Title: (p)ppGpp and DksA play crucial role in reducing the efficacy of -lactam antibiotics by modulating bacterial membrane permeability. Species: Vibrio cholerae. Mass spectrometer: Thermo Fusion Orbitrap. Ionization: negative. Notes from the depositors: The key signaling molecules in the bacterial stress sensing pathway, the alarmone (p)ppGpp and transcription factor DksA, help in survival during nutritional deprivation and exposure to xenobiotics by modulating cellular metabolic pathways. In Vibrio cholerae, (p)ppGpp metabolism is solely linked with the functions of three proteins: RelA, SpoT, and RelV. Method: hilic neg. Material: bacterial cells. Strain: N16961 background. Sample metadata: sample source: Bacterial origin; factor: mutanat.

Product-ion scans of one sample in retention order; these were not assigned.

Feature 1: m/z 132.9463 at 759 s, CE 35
ion at 59.0135, 100; ion at 71.0133, 16; ion at 106.6375, 12; ion at 130.2920, 11; ion at 51.0369, 11; ion at 88.3116, 11; ion at 70.3446, 10

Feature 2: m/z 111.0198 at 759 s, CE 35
ion at 111.0194, 100; ion at 78.9623, 38; ion at 60.0090, 36; ion at 53.0590, 33; ion at 58.8961, 33

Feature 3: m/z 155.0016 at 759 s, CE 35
ion at 59.0135, 100; ion at 76.9697, 3

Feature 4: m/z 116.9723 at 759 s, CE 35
ion at 59.0134, 100; ion at 73.0290, 45; ion at 99.9253, 38; ion at 66.9996, 34; ion at 58.0895, 33; ion at 100.8829, 28

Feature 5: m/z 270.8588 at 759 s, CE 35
ion at 163.9544, 100; ion at 207.8708, 85; ion at 59.0134, 85; ion at 220.0161, 80; ion at 168.0652, 77; ion at 55.9202, 69; ion at 57.9651, 68

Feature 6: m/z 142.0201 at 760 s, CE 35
ion at 59.0135, 100; ion at 60.0166, 17; ion at 133.5480, 6; ion at 68.4474, 5; ion at 55.6799, 5; ion at 51.2775, 5; ion at 66.8765, 5; ion at 57.5673, 5; ion at 116.0885, 5; ion at 139.2655, 5
ion at 59.1688, 5; ion at 57.8413, 5

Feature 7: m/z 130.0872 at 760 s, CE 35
ion at 66.0927, 100; ion at 105.0175, 89; ion at 97.1118, 88; ion at 109.0220, 86; ion at 83.0936, 86

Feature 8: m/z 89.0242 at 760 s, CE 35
ion at 89.0239, 100; ion at 62.0258, 65; ion at 77.9394, 63; ion at 65.5347, 51; ion at 63.4629, 51; ion at 65.7826, 49; ion at 80.5285, 48; ion at 79.6553, 48; ion at 61.1852, 44; ion at 51.1559, 43
ion at 53.1017, 42

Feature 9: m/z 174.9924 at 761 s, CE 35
ion at 59.0135, 100; ion at 55.9536, 16; ion at 67.0078, 16; ion at 108.0358, 16

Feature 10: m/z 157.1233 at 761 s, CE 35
ion at 59.0135, 100

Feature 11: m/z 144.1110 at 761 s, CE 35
ion at 61.9879, 100; ion at 116.1528, 66; ion at 63.0618, 58

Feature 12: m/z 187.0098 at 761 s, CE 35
ion at 59.0134, 100; ion at 159.0146, 85; ion at 65.9367, 44; ion at 143.1483, 39
